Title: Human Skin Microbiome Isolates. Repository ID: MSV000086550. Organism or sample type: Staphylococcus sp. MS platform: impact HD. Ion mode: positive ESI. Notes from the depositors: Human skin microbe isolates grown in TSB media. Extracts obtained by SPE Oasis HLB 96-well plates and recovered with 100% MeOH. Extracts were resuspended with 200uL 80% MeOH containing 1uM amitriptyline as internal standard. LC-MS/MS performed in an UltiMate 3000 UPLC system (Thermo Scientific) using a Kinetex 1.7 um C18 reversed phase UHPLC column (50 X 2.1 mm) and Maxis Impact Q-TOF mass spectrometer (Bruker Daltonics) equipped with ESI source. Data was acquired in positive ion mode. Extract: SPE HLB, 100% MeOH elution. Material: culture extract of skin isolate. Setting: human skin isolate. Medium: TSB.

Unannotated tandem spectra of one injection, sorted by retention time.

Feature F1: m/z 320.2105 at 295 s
strong (>30%): 120.0505
medium (5-30%): 103.0216 121.0532 130.9722 166.0618
weak (<5%): 110.0388 112.9574 131.0200 148.9834 149.0321 166.9980

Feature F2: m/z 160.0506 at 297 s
strong (>30%): 130.0359 143.0465 160.0512
medium (5-30%): 82.9416 83.9784 92.9872 103.0221 115.0218 117.0286 130.9752 131.0432 132.0523 142.0358
weak (<5%): 116.0281 118.0330 158.0373

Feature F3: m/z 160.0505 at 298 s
strong (>30%): 130.0362
medium (5-30%): 92.9857 103.0209 115.0225 117.0263 131.0412 132.0515 142.0371 143.0457 160.0502
weak (<5%): 71.9150 101.9936 111.9964 129.0283 130.9740

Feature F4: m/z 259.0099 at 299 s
strong (>30%): 130.9727 148.9850
medium (5-30%): 107.0178 112.9585 136.0562 155.0329 166.9991
weak (<5%): 98.9417 204.1138

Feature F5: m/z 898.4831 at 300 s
strong (>30%): 273.1117 388.1448 501.2344
medium (5-30%): 86.0614 110.0419 116.0398 120.0521 129.0739 150.9808 173.1021 201.0682 229.1002 229.1382 240.1133 244.1074 245.1044 261.1371 276.1383 302.0660 342.1887 370.1281 387.1750 389.1487 473.2401 502.2278 568.2830 614.3250 615.3239 639.3393 644.0178 752.3602 753.3618 824.4620 851.4336 881.4987 898.4769

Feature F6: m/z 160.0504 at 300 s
strong (>30%): 115.0225 130.0361 160.0509
medium (5-30%): 92.9852 112.9576 116.0291 117.0267 132.0518 133.0551 143.0453 158.0343
weak (<5%): 74.9728 98.9397 103.0225 142.0376

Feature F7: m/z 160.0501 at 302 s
strong (>30%): 130.0366 143.0458
medium (5-30%): 82.9466 83.9788 92.9843 104.0210 112.9601 115.0218 117.0257 128.0185 131.0415 132.0524 160.0494
weak (<5%): 91.0206 116.0232 130.9717 142.0368

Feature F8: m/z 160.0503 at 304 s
strong (>30%): 130.0365 132.0531 143.0458 160.0504
medium (5-30%): 92.9855 112.9587 115.0232 117.0269 118.0311 120.0241 131.0419 142.0403 158.0358
weak (<5%): 144.0529

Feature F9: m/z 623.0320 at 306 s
strong (>30%): 477.9850 540.0043 558.0148 623.0316
medium (5-30%): 287.9326 289.9297 331.9428 351.9497 353.9463 373.9543 393.9621 413.9696 415.9658 455.9820 457.9773 475.9890 541.0049
weak (<5%): 125.9617 269.9219 274.9178 290.9131 291.9243 311.9338 329.9491 333.9395 349.9542 391.9666 395.9590 478.9785

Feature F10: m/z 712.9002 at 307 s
strong (>30%): 86.0613 176.0152 199.1586 201.1019 229.0990 231.0630 247.0579 258.0930 302.1025 318.1024 417.1383
medium (5-30%): 84.0441 129.0748 147.0853 159.0688 161.0638 215.1190 219.0587 229.1359 232.0659 243.1276 272.1456 274.1086 275.1952 284.1433 286.1262 300.1432 342.1896 399.1210 428.2546 433.1372 474.2215 482.2139 530.2211 537.4875 673.7261

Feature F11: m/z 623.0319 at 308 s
strong (>30%): 477.9854 540.0041 558.0150 623.0323
medium (5-30%): 125.9623 287.9344 289.9290 290.9139 331.9437 351.9511 393.9627 395.9601 413.9704 415.9657 455.9815 457.9800 475.9903 541.0087
weak (<5%): 269.9222 291.9261 329.9480 333.9384 349.9567 353.9457 373.9557 391.9689 411.9755 478.9828

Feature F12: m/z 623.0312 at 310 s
strong (>30%): 477.9854 540.0034 558.0148 623.0309
medium (5-30%): 289.9292 290.9132 331.9428 351.9511 353.9462 393.9629 413.9695 415.9650 455.9828 457.9775 475.9891 541.0074
weak (<5%): 125.9621 269.9215 287.9319 291.9248 309.9389 311.9362 329.9474 349.9579 373.9566 395.9594 411.9744 478.9829
